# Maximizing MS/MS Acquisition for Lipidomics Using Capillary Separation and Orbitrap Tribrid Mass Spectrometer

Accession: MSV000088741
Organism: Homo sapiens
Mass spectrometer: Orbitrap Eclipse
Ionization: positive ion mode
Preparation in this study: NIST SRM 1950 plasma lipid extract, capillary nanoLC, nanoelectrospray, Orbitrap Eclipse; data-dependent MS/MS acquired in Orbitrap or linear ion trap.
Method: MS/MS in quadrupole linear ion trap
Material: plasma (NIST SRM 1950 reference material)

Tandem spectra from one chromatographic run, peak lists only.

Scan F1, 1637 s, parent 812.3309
85.8710 2
100.0170 4
183.2130 20
183.8660 100
506.4430 6
524.4661 11
528.3680 6
629.6431 4

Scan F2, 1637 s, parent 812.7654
85.8950 14
87.9370 100
105.9440 15
106.9410 24
127.9930 45
182.8390 57
506.4570 50
524.4370 98
528.3990 45
629.5850 38

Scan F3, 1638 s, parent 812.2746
184.1760 100
184.9520 48
185.9510 18

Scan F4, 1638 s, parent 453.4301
56.9570 10
66.9671 45
84.9920 30
95.0410 19
113.0630 43
131.1510 17
341.0891 100
397.1591 88
397.7271 7
435.4741 19

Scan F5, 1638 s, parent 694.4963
184.0681 41
509.2191 29
510.2470 51
510.7151 23
552.4711 22
566.2470 46
566.5540 100
608.3160 24
622.4271 94
664.5630 30

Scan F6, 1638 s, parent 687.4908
183.9980 100
185.1540 44
221.0371 40
239.1680 53
357.0691 61
431.0770 35
432.1310 32
572.6570 50
575.5231 81
631.6821 97

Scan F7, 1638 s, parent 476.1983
142.1420 68
149.0381 75
221.9800 54
223.0700 47
227.0540 100
227.9831 47
240.1970 72
241.1071 53
297.2180 51
301.0150 76

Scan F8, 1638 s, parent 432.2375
57.0541 58
71.0150 65
85.0410 31
99.0220 62
119.1620 100
120.0410 33
135.0851 36
141.0660 25
148.9750 41
166.9051 27

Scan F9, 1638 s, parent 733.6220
74.1040 14
86.0520 4
184.0070 100
185.0540 36
186.0780 24
262.2420 3
495.3150 4
551.3210 6
607.4300 6
663.5601 3

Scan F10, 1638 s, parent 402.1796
57.0160 45
71.0930 72
149.0320 64
223.9510 41
226.0540 100
227.2000 81
227.9610 42
241.1870 71
298.2360 54
302.1650 61

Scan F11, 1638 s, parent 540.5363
102.1090 10
123.1420 24
202.1370 12
283.2141 19
284.2960 21
285.2360 9
301.2660 12
340.3680 100
522.5300 49
540.5441 68

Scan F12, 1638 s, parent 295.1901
57.0010 5
73.0530 24
74.0050 11
86.9680 8
91.0091 22
91.9820 10
225.0320 46
225.9930 100
226.8880 12
227.9180 14

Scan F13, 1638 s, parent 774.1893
184.8990 2
189.8600 3
217.1720 3
218.2080 2
245.0880 2
314.1120 36
314.8330 100
316.2240 3

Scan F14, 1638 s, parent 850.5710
86.0920 26
125.0641 3
162.9131 37
184.0771 100
185.0410 4
185.9710 2
345.1730 2
629.4850 4
667.5350 9
791.5430 43

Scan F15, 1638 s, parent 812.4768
87.0060 98
95.9780 30
100.1020 60
104.9240 21
106.8790 26
128.1330 29
506.4120 50
524.4150 100
528.3970 45
629.6290 39

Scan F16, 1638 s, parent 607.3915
383.2340 6
439.3130 29
495.3550 100
551.3441 37

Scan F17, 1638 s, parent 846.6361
74.0920 14
86.1050 7
124.9510 2
184.0031 100
185.0320 14

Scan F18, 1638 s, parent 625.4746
221.0350 9
222.0731 7
225.0320 10
239.0611 12
240.0990 9
295.1270 6
295.9951 7
457.2490 9
513.3690 100
569.4470 78

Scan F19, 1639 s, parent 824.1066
86.0800 11
124.8590 6
147.0950 5
162.9071 4
184.0600 100
185.0360 11
528.2770 12
651.8600 4
652.6780 6
776.4830 6

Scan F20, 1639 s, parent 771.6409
86.1011 5
184.0591 100
185.0880 19
186.0721 4
314.3240 61
649.6171 5

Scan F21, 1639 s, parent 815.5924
87.0930 3
125.0910 3
184.1250 100
185.0741 45
186.0401 45
187.0381 10

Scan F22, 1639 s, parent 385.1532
91.0800 27
149.0751 28
223.1170 34
224.9850 58
226.1030 29
226.9870 100
239.1940 23
240.9601 35
301.0821 38
331.0561 29

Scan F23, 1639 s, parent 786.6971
183.9450 100
525.4031 2

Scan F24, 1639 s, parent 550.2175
221.9961 6
239.1071 8
240.0941 6
356.6750 7
385.0880 18
440.3090 20
441.2870 45
468.8740 9
496.3441 19
497.3130 100

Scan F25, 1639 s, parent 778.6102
146.9570 15
184.1130 96
185.0950 22
186.0741 17
315.3550 20
316.3490 66
317.3450 100
318.3181 57
637.6620 9
654.4840 19

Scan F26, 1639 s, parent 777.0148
184.0591 16
185.0420 4
315.3560 42
316.3770 100
317.3380 75

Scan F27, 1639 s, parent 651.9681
425.9120 58
441.0940 12
467.8660 56
482.7460 22
509.7900 68
525.0440 36
551.9611 100
552.5071 16
583.7650 28
584.3521 17

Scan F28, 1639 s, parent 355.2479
56.9470 31
71.0800 15
73.0070 90
73.9880 28
91.0090 72
92.0810 20
123.0930 15
285.0141 51
286.0450 100
338.4101 15

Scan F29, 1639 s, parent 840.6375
86.0920 9
124.9660 3
184.0860 100
185.1430 29
186.1241 15
506.2630 2
528.3231 8

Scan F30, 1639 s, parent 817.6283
87.0880 3
124.9290 2
184.1021 100
185.0310 49
186.0231 62
187.0580 17
188.1020 6
634.4951 3
758.4440 3
817.6251 4

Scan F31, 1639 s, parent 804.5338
146.9680 6
184.0211 100
185.0380 15
495.3141 11
551.3781 10
599.5330 3
607.4811 13
621.4761 27
663.4611 5
745.4840 9

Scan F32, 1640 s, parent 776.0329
184.1470 4
315.3720 98
316.2480 100

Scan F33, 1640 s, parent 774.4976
104.9100 3
119.0690 4
187.1880 8
203.1770 3
217.1600 3
231.0420 3
232.1490 2
314.1210 37
314.8170 100
316.2160 3

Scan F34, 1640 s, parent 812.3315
185.0230 100
185.8960 48

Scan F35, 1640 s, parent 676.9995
184.0530 18
383.6640 22
384.0010 22
425.8130 62
467.9610 40
482.5830 15
509.8881 37
524.9800 35
551.7740 21
552.1641 100

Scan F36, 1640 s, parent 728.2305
183.8740 64
184.1760 72
184.9460 33
286.1721 32
299.1980 24
338.3720 28
354.8201 35
359.2241 27
429.0091 26
587.5251 100

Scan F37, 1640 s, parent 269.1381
54.9000 30
55.9280 11
56.9571 45
68.9260 14
70.9380 35
85.0640 12
99.0620 100
100.0971 44
109.0760 11
158.0351 17

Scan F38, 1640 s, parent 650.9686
382.6730 56
397.8210 27
424.8990 49
439.6760 25
466.8521 40
481.7890 31
508.9001 100
523.9410 36
550.9120 72
583.0400 39

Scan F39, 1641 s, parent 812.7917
86.9280 16
100.1170 10
128.0660 6
183.2090 38
183.8010 97
184.7980 100
506.4060 8
524.4020 17
528.4090 8
629.6430 7

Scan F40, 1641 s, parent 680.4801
146.8490 10
264.1790 13
496.2230 43
497.2390 69
551.3831 10
552.3290 42
553.3801 90
608.4070 22
609.4771 100
665.5001 64

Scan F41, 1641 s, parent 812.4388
99.1360 31
99.9090 59
105.1290 9
126.0310 41
127.8250 50
182.7800 44
506.4300 45
524.4490 100
528.3850 44
629.6011 40

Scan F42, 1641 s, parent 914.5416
86.0520 19
124.9810 5
184.0031 100
241.9910 23
260.2840 5
285.9570 26
447.3900 9
506.4070 36
525.2030 5
528.3260 56

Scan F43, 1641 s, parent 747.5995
86.0930 4
95.0831 3
184.1290 100
185.0880 29
186.1301 12
287.2760 3
604.6650 13
605.6100 9
606.5790 60
607.0720 3

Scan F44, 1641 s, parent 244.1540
54.9610 88
56.9640 7
73.0240 27
83.0041 100
112.0100 9
159.9460 29
188.1011 8
198.1861 7
216.1210 15
226.2771 10

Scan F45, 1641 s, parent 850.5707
87.1140 5
162.8930 21
164.9710 6
184.0101 100
185.0960 15
186.0581 6
506.3560 3
528.1500 4
669.4771 5
793.5160 23

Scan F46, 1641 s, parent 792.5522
184.1371 11
314.3620 57
315.2760 100
775.3491 30

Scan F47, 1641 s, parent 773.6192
86.0411 5
125.0300 2
184.0980 100
185.0201 20
186.0331 4
314.2371 13
649.5471 5

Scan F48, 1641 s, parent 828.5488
86.0620 10
124.9541 4
146.9160 8
184.0401 100
185.1460 4
198.0970 5
528.2661 7
623.4570 5
645.5131 34
769.5090 13

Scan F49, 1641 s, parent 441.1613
56.9621 10
99.0551 100
159.0340 17
181.0710 9
328.0960 35
329.1200 54
352.0650 32
381.3010 14
384.1260 20
385.1251 97

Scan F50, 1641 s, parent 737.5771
74.0400 7
146.9550 9
184.0110 100
185.0290 17
186.0101 14
496.2350 8
552.3680 13
608.3961 10
613.5650 11
664.4770 7

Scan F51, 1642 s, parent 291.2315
56.9420 90
59.0021 28
95.0940 29
105.0440 45
109.0071 30
121.0151 100
123.1300 45
197.0310 34
255.2280 33
273.1410 57

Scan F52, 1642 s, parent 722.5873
86.0300 4
184.0270 100
185.0110 47
186.0320 51
187.1420 14
495.5020 6
551.2971 8
598.5150 11
607.4771 5
663.4820 5

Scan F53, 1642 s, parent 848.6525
86.0391 10
125.0300 3
162.9921 9
184.0820 100
185.0370 16
185.9800 5
791.5360 10

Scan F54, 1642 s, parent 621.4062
397.1430 9
453.2480 41
509.3280 100
565.3781 44

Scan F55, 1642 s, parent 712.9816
356.7850 47
384.7751 70
426.7040 100
468.7801 68
483.8491 36
510.8600 83
514.6780 34
578.8840 41
591.9510 29
605.9890 46

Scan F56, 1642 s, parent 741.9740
86.0461 16
147.0000 24
184.0320 100
185.0840 23
494.7560 17
495.0970 16
509.7120 23
536.9750 31
619.0261 23
682.4590 31

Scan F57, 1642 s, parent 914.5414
86.1140 60
142.0920 92
184.0750 92
244.0700 72
287.9341 45
506.2930 100
507.3981 61
526.4510 40
528.3690 60
529.4100 43

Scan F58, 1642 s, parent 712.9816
383.9790 63
425.7511 75
440.7000 31
467.8510 88
482.9610 32
509.9301 100
513.7441 39
542.0730 32
577.8541 61
605.0280 43

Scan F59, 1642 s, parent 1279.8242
104.1051 10
122.9920 8
184.0951 39
264.2820 100
424.4440 15
616.7690 8
628.5671 44
646.7550 15
745.9980 14
816.2560 10

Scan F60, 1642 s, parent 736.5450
74.0331 6
86.0021 4
183.9860 100
185.0791 28
186.0510 17
264.3140 3
495.2461 12
551.3281 15
607.4611 14
663.5060 5

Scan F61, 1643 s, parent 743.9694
81.0061 3
124.9771 2
184.0611 100
185.0201 14
286.3030 5
603.6160 3
604.5970 50
605.5941 2

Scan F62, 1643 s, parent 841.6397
163.1161 4
184.0441 100
185.0430 39
186.0450 24
528.2970 11
528.9380 8
529.4450 4
530.4940 4
587.4960 4
782.6350 7

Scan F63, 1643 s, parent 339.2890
55.0091 36
57.0400 79
68.9721 95
71.0330 35
83.0161 76
97.0850 100
109.0860 44
111.0350 45
121.1331 35
283.1950 59

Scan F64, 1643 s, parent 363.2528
57.0120 40
71.0181 5
95.0950 5
121.0740 7
137.1460 4
148.9261 100
202.0831 7
250.9740 55
307.1470 27
345.0930 5

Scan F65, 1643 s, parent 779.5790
86.0320 12
146.9931 4
184.1001 100
184.9770 21
185.7930 8
186.1280 9
386.3000 4
596.6071 24
638.5570 9
720.6000 15

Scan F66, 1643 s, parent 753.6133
184.0670 100
185.0220 29
186.0220 12
570.6021 7
572.5540 2

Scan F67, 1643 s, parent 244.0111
54.9991 73
72.9101 25
83.0900 100
111.9550 5
159.9801 18
161.9410 5
169.9450 4
188.0680 9
216.0730 13
226.0940 6

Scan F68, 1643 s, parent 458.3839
109.1240 22
127.1031 100
139.1080 15
153.1600 21
181.0400 33
198.8170 22
203.1530 33
308.1741 56
315.1960 15
402.2010 21

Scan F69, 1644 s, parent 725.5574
147.0070 6
184.0530 6
361.3330 15
362.3200 13
364.2640 16
365.0480 8
365.3710 6
542.5181 100
666.5550 55
725.5630 24

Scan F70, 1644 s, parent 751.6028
88.0560 20
146.9521 9
184.0650 100
361.2940 18
362.3330 16
388.2670 13
390.2420 9
568.5030 12
627.6050 9
692.5471 10

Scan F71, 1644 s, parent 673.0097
367.9970 32
380.7340 51
422.6750 46
437.9661 22
464.9240 35
506.9290 54
522.0110 34
533.2180 21
548.9190 100
614.0030 22

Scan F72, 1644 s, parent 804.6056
86.0891 11
146.9550 8
184.1051 100
185.1100 15
495.3280 14
551.3671 17
607.4100 11
621.5441 40
663.5460 5
745.5510 14

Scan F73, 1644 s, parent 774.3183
184.1040 100
185.0780 28
186.1001 11
314.9570 3
315.3920 75
316.3410 80
385.3760 14
392.3051 4

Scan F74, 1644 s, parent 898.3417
124.0131 10
125.0100 98
182.9840 10
183.9760 100
270.0361 10
484.3330 9
490.4130 11
613.6000 8
768.0000 11
836.8351 8

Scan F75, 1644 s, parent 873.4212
83.0531 2
100.0740 16
104.0080 3
184.1060 100
185.0190 17
312.3520 3
690.6171 3

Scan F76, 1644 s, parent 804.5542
86.1080 10
146.9980 12
184.0921 100
185.0480 11
495.3850 24
551.3751 23
607.3920 23
621.5120 50
663.5341 10
745.4960 14

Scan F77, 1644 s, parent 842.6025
81.0711 5
86.1011 26
95.1081 5
146.9410 44
184.0250 47
185.0580 6
637.5640 11
659.6140 55
783.1331 7
783.5570 100

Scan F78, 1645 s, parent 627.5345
71.0390 14
81.0640 17
85.1100 10
91.0630 12
97.0971 11
105.0530 11
109.1191 11
119.0741 13
203.1841 14
341.3430 100

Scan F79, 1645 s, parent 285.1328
57.0340 93
62.9750 32
71.0330 44
88.0720 43
98.9771 67
142.0090 46
143.0270 54
144.0390 75
268.8370 100
270.9481 30

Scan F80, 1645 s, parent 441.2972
95.0900 6
98.9960 100
152.9500 6
158.9710 11
328.1920 18
329.0280 36
352.1711 37
381.3110 13
384.1461 16
385.1411 59

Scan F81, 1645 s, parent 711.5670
184.1250 42
382.7661 19
397.6700 16
466.9530 16
481.7520 15
508.8221 17
563.0331 10
570.4550 17
571.5700 13
572.6270 100

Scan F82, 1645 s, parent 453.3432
67.0781 26
85.0621 15
95.0410 7
113.0691 22
209.0950 6
210.2170 6
341.1610 35
397.0960 42
435.3380 15
453.3500 100

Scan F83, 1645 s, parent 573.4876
81.0280 100
93.0751 48
97.0360 64
109.1350 66
121.1600 60
177.1730 53
202.1221 48
285.2471 59
313.2480 80
517.4110 52

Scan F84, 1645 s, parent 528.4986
71.1000 17
85.0110 33
86.0130 100
87.0890 16
104.0790 54
125.0451 19
162.9681 22
183.9760 97
469.2340 39
472.3811 17

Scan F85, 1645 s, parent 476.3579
148.9731 56
167.0320 50
221.1371 73
225.0211 86
239.0611 100
295.0601 68
299.0440 82
312.9760 14
369.1320 67
381.2331 28

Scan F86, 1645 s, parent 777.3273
184.0741 100
185.0800 31
186.0641 20
315.3460 12
316.3690 26
317.3290 20
385.3050 40
386.3090 48
392.3451 14
393.2990 13

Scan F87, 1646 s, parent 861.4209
86.0230 26
118.1110 30
147.0450 15
184.1190 100
268.0170 20
283.9400 9
502.4601 10
601.8301 11
678.5760 53
802.6140 46

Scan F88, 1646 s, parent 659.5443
80.9830 13
88.9641 15
95.0460 12
123.0080 13
313.3280 96
314.3260 100
337.1800 16
466.6840 14
508.5240 11
524.3810 12

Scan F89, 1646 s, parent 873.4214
100.0091 7
184.0500 100
185.0790 7
186.0331 5
268.0851 8
284.1130 7
464.3250 8
544.4380 4
591.6030 13
691.5440 11

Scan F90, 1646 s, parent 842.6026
86.0370 27
146.9200 57
184.1100 25
186.0250 7
308.2711 7
333.3420 9
638.6990 17
660.4921 51
783.5461 9
784.5101 100

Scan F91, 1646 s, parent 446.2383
72.9480 11
91.0171 15
99.0210 100
148.9820 10
150.0080 8
203.0791 16
204.1801 20
205.0870 9
358.9420 21
359.9280 62

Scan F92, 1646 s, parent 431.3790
56.9410 22
70.9980 22
149.0641 21
163.9501 18
165.0630 86
166.1120 100
167.1010 92
177.1110 17
207.1721 19
361.0721 25

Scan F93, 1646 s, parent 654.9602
196.8210 16
401.6770 25
428.4920 19
429.0840 48
470.7291 52
485.7421 24
512.7811 39
513.1100 22
527.7380 29
554.9600 100

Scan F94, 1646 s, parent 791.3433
184.0961 21
314.3610 56
315.2961 100
315.9610 2
775.3920 34

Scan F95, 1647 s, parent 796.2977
124.9590 2
147.0040 4
184.0701 100
185.0571 22
186.0441 12
592.6450 2
614.5700 6
738.6360 3

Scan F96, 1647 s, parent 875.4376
85.0061 9
86.0760 6
102.0900 100
183.9910 56
185.1350 8
186.1360 9
284.0140 6
305.9000 14
314.2260 5
692.4971 18

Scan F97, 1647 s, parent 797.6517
125.0731 2
147.0390 3
184.0880 100
185.0480 21
186.0701 11
592.6460 2
614.5881 5
738.5681 2
797.6460 5

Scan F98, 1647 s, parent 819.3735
86.0860 9
125.0030 3
146.8410 6
184.0630 100
185.0340 12
614.4950 2
635.6130 3
636.5910 26
760.5480 40
761.1600 2

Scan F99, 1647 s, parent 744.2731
183.9660 77
263.2610 3
306.3400 2
480.4561 5
504.4521 8
603.5920 100

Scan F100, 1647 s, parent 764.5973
86.0650 8
102.1100 43
184.1030 100
185.0410 32
186.0470 34
187.0330 9
387.1851 8
623.5701 13
705.5080 7
764.6071 11
